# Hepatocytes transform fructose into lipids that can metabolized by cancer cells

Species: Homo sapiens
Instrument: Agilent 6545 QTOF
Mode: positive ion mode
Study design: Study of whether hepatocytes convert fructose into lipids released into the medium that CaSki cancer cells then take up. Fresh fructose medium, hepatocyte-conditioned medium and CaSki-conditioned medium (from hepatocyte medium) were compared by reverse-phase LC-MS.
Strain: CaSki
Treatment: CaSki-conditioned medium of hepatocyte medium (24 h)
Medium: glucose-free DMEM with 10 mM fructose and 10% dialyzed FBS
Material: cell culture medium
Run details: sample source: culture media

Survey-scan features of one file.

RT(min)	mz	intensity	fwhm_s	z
11.89	637.5	4.0e2	9	-
11.89	478.4	3.2e2	9	-
11.92	304.3	5.0e2	8	-
11.93	434.8	4.5e2	15	-
11.94	880.7	2.9e2	32	-
11.95	792.8	5.6e2	13	-
11.95	773.6	4.0e2	6	-
11.96	484.4	3.3e2	16	-
11.97	593.4	4.1e2	6	-
11.97	571.4	3.3e2	2	-
11.98	615.5	3.6e2	5	-
12.01	723.6	4.3e2	5	-
12.05	892.5	3.0e2	3	-
12.06	549.4	3.5e2	3	-
12.06	704.5	2.6e2	8	-
12.06	716.4	2.6e2	5	-
12.08	582.4	2.8e2	4	-
12.08	593.4	3.1e2	3	-
12.13	550.9	3.4e2	7	-
12.13	632.8	2.9e2	15	-
12.14	1094.5	5.8e2	12	-
12.15	458.4	5.6e2	6	-
12.15	214.9	2.9e2	5	-
12.16	224.9	4.6e2	70	-
12.16	286.9	2.6e2	4	-
12.17	748.8	3.5e2	4	-
12.18	716.4	3.5e2	12	-
12.18	412.9	3.0e2	4	-
12.20	659.5	2.5e2	6	-
12.21	704.5	3.2e2	10	-
12.22	1095.4	6.3e2	13	-
12.25	892.5	3.6e2	11	-
12.25	685.6	3.3e2	4	-
12.25	615.5	2.8e2	3	-
12.28	792.8	5.4e2	42	-
12.28	286.9	3.4e2	6	-
12.28	224.9	3.1e2	9	-
12.29	440.4	2.8e2	4	-
12.30	214.9	3.9e2	6	-
12.30	473.2	2.6e2	3	-
12.30	936.6	2.4e2	5	-
12.32	660.8	5.8e2	18	-
12.32	528.4	4.8e2	7	-
12.33	616.5	3.8e2	22	-
12.33	236.9	3.2e2	7	-
12.34	637.5	3.0e2	4	-
12.35	1263.6	5.6e2	4	1
12.35	484.4	4.3e2	17	-
12.35	549.4	2.7e2	4	-
12.36	593.4	3.0e2	3	-
12.36	902.6	2.8e2	4	-
12.39	550.9	3.0e2	2	-
12.40	748.8	3.4e2	6	-
12.40	641.4	3.4e2	5	-
12.42	892.5	3.2e2	4	-
12.45	772.6	3.2e2	7	-
12.46	286.9	3.3e2	4	-
12.47	728.6	3.9e2	9	-
12.47	412.9	3.4e2	7	-
12.47	858.7	3.2e2	3	-
12.47	770.8	4.3e2	27	-
12.48	654.8	2.7e2	5	-
12.50	434.8	3.7e2	26	-
12.60	286.9	4.0e2	5	-
12.61	672.4	2.8e2	3	-
12.61	385.2	4.9e2	5	-
12.61	892.5	3.1e2	25	-
12.62	596.5	6.6e2	6	-
12.63	880.7	3.2e2	6	-
12.64	528.4	4.1e2	47	-
12.65	712.5	6.0e2	5	-
12.65	642.4	5.0e2	3	-
12.66	456.8	4.5e2	24	-
12.66	430.4	4.4e2	6	-
12.66	421.3	4.3e2	4	-
12.66	412.9	3.5e2	13	-
12.66	684.6	3.3e2	4	-
12.66	936.6	2.4e2	4	-
12.66	224.9	4.7e2	35	-
12.66	615.6	3.5e2	3	-
12.67	645.6	5.7e2	3	-
12.67	434.8	5.5e2	39	-
12.67	302.2	5.3e2	6	-
12.67	623.6	4.3e2	2	-
12.68	329.2	5.2e2	6	-
12.68	484.4	4.5e2	24	-
12.68	266.2	4.3e2	4	-
12.68	728.6	3.3e2	6	-
12.68	391.2	3.1e2	5	-
12.68	748.6	2.6e2	4	-
12.70	1094.9	5.1e2	14	-
12.70	257.3	4.3e2	6	-
12.70	356.4	4.1e2	4	-
12.70	704.5	3.5e2	6	-
12.70	307.3	3.4e2	3	-
12.71	214.9	4.6e2	9	-
12.71	654.8	3.3e2	8	-
12.71	408.3	6.6e2	6	-
12.71	236.9	5.5e2	11	-
12.71	276.3	5.3e2	6	-
